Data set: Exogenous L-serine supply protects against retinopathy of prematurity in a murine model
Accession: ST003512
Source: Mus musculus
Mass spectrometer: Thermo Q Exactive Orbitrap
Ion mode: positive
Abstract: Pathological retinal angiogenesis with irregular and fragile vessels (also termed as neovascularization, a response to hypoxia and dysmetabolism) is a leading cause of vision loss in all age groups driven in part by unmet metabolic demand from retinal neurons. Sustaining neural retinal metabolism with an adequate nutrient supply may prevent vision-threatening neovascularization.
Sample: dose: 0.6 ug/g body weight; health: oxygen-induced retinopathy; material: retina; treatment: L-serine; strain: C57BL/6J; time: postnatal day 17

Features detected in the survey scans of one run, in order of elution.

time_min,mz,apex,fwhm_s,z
3.25,109.0649,3.8e4,30,-
3.25,194.1532,3.8e4,154,-
3.25,499.3467,2.8e4,7,-
3.27,183.1010,3.1e5,7,-
3.27,293.1341,2.0e5,6,-
3.27,152.0160,1.6e5,7,-
3.27,374.2096,1.2e5,7,-
3.27,444.3670,1.1e5,12,-
3.27,518.3206,5.9e4,6,-
3.27,310.2576,5.8e4,65,-
3.27,262.1219,5.5e4,7,-
3.27,218.1380,5.4e4,10,-
3.27,276.1076,3.6e4,6,-
3.27,298.3457,3.2e4,20,-
3.30,520.3384,3.0e5,14,1
3.30,207.1233,1.6e5,20,-
3.30,392.2782,1.1e5,7,-
3.30,358.2938,6.8e4,7,-
3.30,163.1224,5.5e4,5,-
3.30,165.0905,5.3e4,13,-
3.30,313.2724,5.0e4,12,-
3.30,135.0801,3.8e4,12,-
3.32,494.3228,2.5e5,10,1
3.32,149.1168,1.4e5,6,-
3.32,442.3514,1.1e5,13,-
3.32,583.2536,1.1e5,7,-
3.32,438.3200,9.4e4,8,-
3.32,423.0448,7.4e4,11,-
3.32,440.3358,7.2e4,5,-
3.32,195.1373,7.0e4,11,-
3.32,720.5514,6.6e4,27,-
3.32,153.0905,5.5e4,20,-
3.32,158.1171,4.6e4,16,-
3.32,228.2315,3.8e4,28,-
3.34,414.3200,2.6e5,8,-
3.34,221.0502,2.3e5,8,-
3.34,284.3301,1.8e5,18,1
3.34,222.1068,1.6e5,10,-
3.34,366.2626,1.5e5,5,-
3.34,237.1687,1.0e5,8,-
